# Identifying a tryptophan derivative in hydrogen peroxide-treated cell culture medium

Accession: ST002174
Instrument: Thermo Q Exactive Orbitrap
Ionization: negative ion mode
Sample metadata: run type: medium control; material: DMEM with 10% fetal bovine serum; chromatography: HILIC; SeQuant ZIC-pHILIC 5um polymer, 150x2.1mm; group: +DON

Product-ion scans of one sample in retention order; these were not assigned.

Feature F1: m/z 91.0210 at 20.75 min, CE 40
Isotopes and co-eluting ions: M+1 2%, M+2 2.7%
M/Z & RA \\
59.9662 & 174 \\
74.9896 & 999 \\
91.0208 & 133 \\

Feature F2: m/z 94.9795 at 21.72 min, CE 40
M/Z & RA \\
66.8444 & 20 \\
76.9689 & 999 \\
88.3863 & 26 \\
94.9795 & 527 \\

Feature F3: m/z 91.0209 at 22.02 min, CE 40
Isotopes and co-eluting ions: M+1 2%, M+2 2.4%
M/Z & RA \\
59.9661 & 235 \\
73.0722 & 74 \\
74.9896 & 999 \\
75.9610 & 136 \\
91.0212 & 89 \\

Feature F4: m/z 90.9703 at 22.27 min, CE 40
M/Z & RA \\
63.4995 & 154 \\
70.6380 & 145 \\
74.9897 & 999 \\
76.5690 & 147 \\
83.7199 & 159 \\
90.9707 & 223 \\

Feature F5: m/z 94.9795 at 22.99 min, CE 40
M/Z & RA \\
58.9708 & 23 \\
76.9688 & 999 \\
94.9795 & 500 \\

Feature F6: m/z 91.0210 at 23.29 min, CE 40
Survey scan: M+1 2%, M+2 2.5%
M/Z & RA \\
59.9663 & 193 \\
74.9897 & 999 \\
75.9611 & 101 \\

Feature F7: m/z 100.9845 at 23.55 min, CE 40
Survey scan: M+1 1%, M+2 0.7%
M/Z & RA \\
61.7273 & 891 \\
67.9706 & 744 \\
79.3057 & 999 \\
82.7337 & 765 \\

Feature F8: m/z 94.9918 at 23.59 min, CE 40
M/Z & RA \\
58.9709 & 23 \\
76.9689 & 999 \\
94.9917 & 222 \\

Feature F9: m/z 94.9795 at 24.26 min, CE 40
M/Z & RA \\
58.9710 & 35 \\
76.9689 & 999 \\
94.9795 & 500 \\

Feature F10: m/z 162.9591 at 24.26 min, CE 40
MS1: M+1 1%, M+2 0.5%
M/Z & RA \\
56.9947 & 999 \\
122.9670 & 295 \\
140.9774 & 265 \\
148.8285 & 156 \\

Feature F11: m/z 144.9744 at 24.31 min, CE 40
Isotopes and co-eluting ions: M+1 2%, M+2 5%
M/Z & RA \\
55.7516 & 680 \\
56.9452 & 647 \\
62.7449 & 619 \\
68.4281 & 614 \\
69.0042 & 669 \\
78.2370 & 646 \\
100.5657 & 999 \\
131.7930 & 629 \\

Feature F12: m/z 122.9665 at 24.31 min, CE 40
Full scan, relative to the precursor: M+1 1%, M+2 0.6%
M/Z & RA \\
51.2762 & 211 \\
55.3349 & 221 \\
56.5670 & 242 \\
56.9947 & 716 \\
59.9842 & 999 \\
64.9479 & 225 \\
95.4789 & 225 \\

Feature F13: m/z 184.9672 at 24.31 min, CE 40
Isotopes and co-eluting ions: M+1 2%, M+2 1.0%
M/Z & RA \\
60.4097 & 789 \\
61.7492 & 870 \\
78.2931 & 776 \\
106.7604 & 805 \\
133.8882 & 999 \\

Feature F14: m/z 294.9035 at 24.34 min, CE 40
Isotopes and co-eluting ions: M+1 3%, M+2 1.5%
M/Z & RA \\
129.8858 & 508 \\
157.1355 & 603 \\
186.9990 & 560 \\
192.2156 & 439 \\
219.8230 & 999 \\
246.2640 & 520 \\

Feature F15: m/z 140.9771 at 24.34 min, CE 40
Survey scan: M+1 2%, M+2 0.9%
M/Z & RA \\
74.9928 & 999 \\
107.5664 & 452 \\
108.4056 & 427 \\
137.7344 & 437 \\

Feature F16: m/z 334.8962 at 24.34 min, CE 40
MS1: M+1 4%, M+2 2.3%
M/Z & RA \\
51.4485 & 77 \\
67.5671 & 84 \\
73.8094 & 74 \\
94.5778 & 77 \\
100.5641 & 104 \\
141.2948 & 87 \\
156.2466 & 105 \\
216.0724 & 999 \\
218.9834 & 85 \\
226.2684 & 118 \\
310.5383 & 91 \\

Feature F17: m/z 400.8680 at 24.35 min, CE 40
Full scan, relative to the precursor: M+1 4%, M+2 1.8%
M/Z & RA \\
137.9461 & 117 \\
187.0014 & 126 \\
216.0483 & 264 \\
216.0732 & 999 \\
218.8359 & 115 \\
342.6923 & 134 \\
400.8683 & 223 \\

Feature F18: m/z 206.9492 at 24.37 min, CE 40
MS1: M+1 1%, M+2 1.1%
M/Z & RA \\
57.4042 & 529 \\
61.2297 & 665 \\
62.6776 & 606 \\
69.8364 & 577 \\
130.9688 & 582 \\
173.6870 & 606 \\
178.5719 & 672 \\
187.4712 & 609 \\
188.6001 & 607 \\
188.9389 & 999 \\
206.9499 & 936 \\

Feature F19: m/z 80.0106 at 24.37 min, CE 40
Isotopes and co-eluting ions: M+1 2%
M/Z & RA \\
57.5177 & 999 \\

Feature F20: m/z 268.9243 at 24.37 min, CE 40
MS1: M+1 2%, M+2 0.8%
M/Z & RA \\
53.3461 & 129 \\
74.0070 & 155 \\
98.9811 & 139 \\
147.3853 & 146 \\
217.8955 & 999 \\

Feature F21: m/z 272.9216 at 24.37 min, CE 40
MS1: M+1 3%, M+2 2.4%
M/Z & RA \\
63.3104 & 161 \\
67.1346 & 227 \\
74.9907 & 175 \\
115.4471 & 244 \\
131.1138 & 181 \\
139.6679 & 213 \\
168.3814 & 200 \\
216.6674 & 999 \\
216.6946 & 762 \\
226.2722 & 264 \\

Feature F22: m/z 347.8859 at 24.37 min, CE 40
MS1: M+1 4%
M/Z & RA \\
132.1446 & 769 \\
133.8838 & 814 \\
157.1308 & 999 \\
187.0009 & 724 \\
211.9036 & 641 \\
258.1386 & 604 \\
342.9635 & 691 \\

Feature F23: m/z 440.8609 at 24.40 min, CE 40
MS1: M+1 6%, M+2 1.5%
M/Z & RA \\
226.2582 & 539 \\
279.3499 & 682 \\
306.2594 & 461 \\
400.8667 & 999 \\
440.8627 & 602 \\

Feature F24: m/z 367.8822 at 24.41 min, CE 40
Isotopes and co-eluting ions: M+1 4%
M/Z & RA \\
67.9317 & 160 \\
87.0039 & 136 \\
136.9568 & 156 \\
215.7627 & 144 \\
217.1854 & 999 \\

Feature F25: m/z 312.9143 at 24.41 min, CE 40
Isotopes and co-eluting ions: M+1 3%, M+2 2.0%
M/Z & RA \\
64.9521 & 132 \\
86.0491 & 151 \\
157.1346 & 147 \\
166.0006 & 133 \\
181.1206 & 129 \\
215.2474 & 813 \\
215.2742 & 999 \\
226.2691 & 181 \\
310.9619 & 175 \\

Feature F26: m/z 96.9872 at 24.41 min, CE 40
M/Z & RA \\
56.9946 & 999 \\
78.9581 & 115 \\
78.9657 & 189 \\

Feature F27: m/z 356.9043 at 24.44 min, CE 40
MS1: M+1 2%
M/Z & RA \\
51.9913 & 820 \\
133.8872 & 911 \\
187.0042 & 864 \\
350.7584 & 999 \\

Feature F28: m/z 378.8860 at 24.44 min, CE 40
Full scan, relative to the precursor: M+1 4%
M/Z & RA \\
52.5517 & 73 \\
56.1447 & 77 \\
65.6674 & 80 \\
69.8361 & 88 \\
78.1724 & 79 \\
176.9676 & 90 \\
186.9961 & 80 \\
190.3019 & 74 \\
196.5269 & 74 \\
204.5346 & 72 \\
215.0299 & 83 \\
215.7256 & 999 \\

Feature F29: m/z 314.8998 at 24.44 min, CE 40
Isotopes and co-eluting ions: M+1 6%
M/Z & RA \\
50.0599 & 134 \\
51.3200 & 148 \\
62.6789 & 165 \\
83.0197 & 158 \\
87.1854 & 144 \\
87.3814 & 141 \\
216.8381 & 999 \\

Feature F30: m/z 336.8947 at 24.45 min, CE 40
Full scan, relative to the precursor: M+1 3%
M/Z & RA \\
157.1270 & 145 \\
216.8447 & 999 \\
226.2682 & 204 \\
275.8080 & 136 \\
279.3445 & 169 \\

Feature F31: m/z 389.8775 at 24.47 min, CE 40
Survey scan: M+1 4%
M/Z & RA \\
81.8956 & 95 \\
186.9850 & 102 \\
216.1984 & 999 \\
245.7890 & 97 \\
246.0485 & 93 \\
258.9327 & 91 \\

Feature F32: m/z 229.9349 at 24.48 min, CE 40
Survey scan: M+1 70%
M/Z & RA \\
69.8360 & 107 \\
99.8601 & 99 \\
127.5464 & 109 \\
155.2976 & 108 \\
187.0026 & 140 \\
216.6976 & 999 \\

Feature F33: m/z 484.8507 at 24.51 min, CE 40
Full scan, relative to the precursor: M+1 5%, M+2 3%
M/Z & RA \\
91.8795 & 116 \\
215.0564 & 743 \\
215.0833 & 999 \\
367.0717 & 120 \\

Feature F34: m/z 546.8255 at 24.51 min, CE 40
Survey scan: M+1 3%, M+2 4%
M/Z & RA \\
59.9842 & 95 \\
71.0332 & 117 \\
77.9200 & 96 \\
156.0817 & 115 \\
216.0824 & 190 \\
216.1073 & 999 \\
297.0823 & 100 \\
400.8658 & 191 \\
461.7629 & 112 \\

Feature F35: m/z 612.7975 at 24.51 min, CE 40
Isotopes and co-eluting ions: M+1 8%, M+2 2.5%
M/Z & RA \\
53.9394 & 417 \\
59.9992 & 392 \\
187.0017 & 479 \\
353.8557 & 462 \\
367.3055 & 507 \\
403.0984 & 532 \\
612.7938 & 999 \\

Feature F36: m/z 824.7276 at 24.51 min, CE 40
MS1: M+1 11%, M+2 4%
M/Z & RA \\
85.1221 & 724 \\
226.2618 & 788 \\
439.1541 & 672 \\
470.6786 & 775 \\
663.6934 & 805 \\
710.3218 & 770 \\
711.1624 & 999 \\
795.2117 & 887 \\

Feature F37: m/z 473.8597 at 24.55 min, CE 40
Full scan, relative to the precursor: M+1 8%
M/Z & RA \\
79.0281 & 762 \\
83.0548 & 679 \\
226.2695 & 813 \\
279.3440 & 999 \\
461.7691 & 899 \\

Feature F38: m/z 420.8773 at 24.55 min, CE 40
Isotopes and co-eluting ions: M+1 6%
M/Z & RA \\
51.1299 & 104 \\
57.3537 & 79 \\
67.5189 & 71 \\
72.2361 & 77 \\
73.3289 & 90 \\
84.2183 & 92 \\
101.5183 & 81 \\
107.2223 & 76 \\
157.1273 & 116 \\
215.9107 & 999 \\
369.6893 & 95 \\

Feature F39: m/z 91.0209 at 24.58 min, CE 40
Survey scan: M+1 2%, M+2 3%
M/Z & RA \\
59.9661 & 229 \\
62.0255 & 73 \\
74.9896 & 999 \\
75.9608 & 117 \\
78.9425 & 92 \\
91.0206 & 107 \\

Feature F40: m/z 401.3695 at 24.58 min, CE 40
M/Z & RA \\
96.0560 & 698 \\
157.1349 & 999 \\
226.2683 & 908 \\
276.0289 & 748 \\
279.3400 & 873 \\

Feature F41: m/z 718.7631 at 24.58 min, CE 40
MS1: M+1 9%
M/Z & RA \\
65.0436 & 560 \\
75.0150 & 569 \\
193.1503 & 639 \\
628.5369 & 857 \\
709.9510 & 999 \\

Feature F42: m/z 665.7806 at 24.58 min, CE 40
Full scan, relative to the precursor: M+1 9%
M/Z & RA \\
53.0613 & 787 \\
84.8732 & 826 \\
133.8818 & 966 \\
157.1329 & 932 \\
267.3162 & 825 \\
298.2853 & 938 \\
388.8935 & 845 \\
442.0051 & 998 \\
497.2370 & 903 \\
628.5761 & 999 \\
643.5298 & 891 \\

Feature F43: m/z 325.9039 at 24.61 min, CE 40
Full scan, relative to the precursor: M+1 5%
M/Z & RA \\
60.2992 & 323 \\
63.3148 & 293 \\
64.1723 & 328 \\
88.3873 & 340 \\
93.8148 & 374 \\
208.7205 & 334 \\
222.5822 & 999 \\

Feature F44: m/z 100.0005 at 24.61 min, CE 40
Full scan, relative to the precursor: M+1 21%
M/Z & RA \\
56.8106 & 358 \\
58.2409 & 353 \\
60.0080 & 999 \\
67.6523 & 321 \\
98.4746 & 377 \\

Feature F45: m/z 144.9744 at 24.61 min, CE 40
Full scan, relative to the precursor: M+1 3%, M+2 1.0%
M/Z & RA \\
52.0942 & 689 \\
54.8686 & 836 \\
55.4263 & 843 \\
56.5675 & 999 \\
73.2248 & 729 \\
102.8420 & 748 \\

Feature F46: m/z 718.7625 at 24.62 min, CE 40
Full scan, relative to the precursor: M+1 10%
M/Z & RA \\
63.8875 & 123 \\
157.9791 & 118 \\
214.9967 & 999 \\
215.0235 & 877 \\
287.8184 & 120 \\
496.0476 & 119 \\
628.4947 & 182 \\

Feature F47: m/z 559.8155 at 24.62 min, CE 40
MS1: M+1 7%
M/Z & RA \\
52.0653 & 102 \\
52.9999 & 95 \\
110.1236 & 108 \\
165.9065 & 89 \\
187.9720 & 110 \\
214.9919 & 999 \\
215.0183 & 523 \\
283.7437 & 105 \\
434.3417 & 138 \\
559.8104 & 137 \\

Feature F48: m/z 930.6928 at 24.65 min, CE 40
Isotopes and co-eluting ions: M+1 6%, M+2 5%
M/Z & RA \\
51.0199 & 113 \\
67.0341 & 104 \\
125.8637 & 89 \\
132.1155 & 91 \\
139.1359 & 110 \\
216.8877 & 999 \\
271.1471 & 100 \\
279.3356 & 115 \\
351.2755 & 121 \\
358.4260 & 105 \\
461.7581 & 142 \\
463.3409 & 136 \\

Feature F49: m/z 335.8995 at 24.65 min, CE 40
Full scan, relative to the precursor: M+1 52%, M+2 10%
M/Z & RA \\
57.5963 & 145 \\
86.3990 & 164 \\
133.8854 & 173 \\
184.1355 & 148 \\
189.4071 & 157 \\
217.5166 & 999 \\
279.3387 & 188 \\

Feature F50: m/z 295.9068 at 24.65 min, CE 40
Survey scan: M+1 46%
M/Z & RA \\
51.2693 & 999 \\
94.2953 & 783 \\
102.8708 & 879 \\
111.5698 & 866 \\
164.3571 & 776 \\
166.0233 & 740 \\

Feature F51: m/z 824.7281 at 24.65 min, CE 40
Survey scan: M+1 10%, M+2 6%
M/Z & RA \\
78.9488 & 610 \\
186.8782 & 801 \\
628.4931 & 753 \\
824.7167 & 999 \\

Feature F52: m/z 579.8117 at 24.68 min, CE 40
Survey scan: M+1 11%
M/Z & RA \\
104.0205 & 717 \\
133.8862 & 801 \\
263.7826 & 767 \\
279.3353 & 974 \\
316.2966 & 653 \\
342.0851 & 631 \\
511.9779 & 687 \\
525.1992 & 583 \\
579.8129 & 999 \\

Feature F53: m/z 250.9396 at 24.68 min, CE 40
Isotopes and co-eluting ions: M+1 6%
M/Z & RA \\
50.9112 & 100 \\
52.1402 & 106 \\
135.2260 & 128 \\
216.1089 & 999 \\
216.1342 & 221 \\

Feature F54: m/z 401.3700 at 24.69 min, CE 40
M/Z & RA \\
53.5537 & 808 \\
60.1111 & 932 \\
69.8331 & 930 \\
69.8379 & 981 \\
100.4076 & 966 \\
121.5458 & 910 \\
267.7054 & 999 \\

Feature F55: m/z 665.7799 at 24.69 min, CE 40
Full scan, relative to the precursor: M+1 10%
M/Z & RA \\
66.9628 & 758 \\
86.9999 & 885 \\
279.3479 & 906 \\
461.7445 & 999 \\

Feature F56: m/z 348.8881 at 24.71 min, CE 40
M/Z & RA \\
57.0578 & 751 \\
74.9574 & 896 \\
110.0344 & 999 \\
153.1548 & 994 \\

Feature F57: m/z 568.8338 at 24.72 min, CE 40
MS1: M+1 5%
M/Z & RA \\
70.1188 & 818 \\
103.0548 & 751 \\
114.1359 & 874 \\
226.2738 & 999 \\

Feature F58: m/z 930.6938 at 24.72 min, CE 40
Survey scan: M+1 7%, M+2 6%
M/Z & RA \\
155.9588 & 62 \\
187.0035 & 68 \\
214.7686 & 999 \\
226.2687 & 76 \\
361.3095 & 74 \\
569.5541 & 84 \\
628.5012 & 94 \\
897.5190 & 75 \\
905.1508 & 79 \\

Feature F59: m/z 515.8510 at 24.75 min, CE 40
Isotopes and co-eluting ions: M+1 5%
M/Z & RA \\
72.9623 & 72 \\
92.0356 & 64 \\
133.8870 & 91 \\
215.1815 & 999 \\
380.0427 & 79 \\

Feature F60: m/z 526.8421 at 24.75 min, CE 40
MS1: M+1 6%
M/Z & RA \\
56.9298 & 667 \\
226.2603 & 999 \\
273.2669 & 757 \\
461.7642 & 879 \\
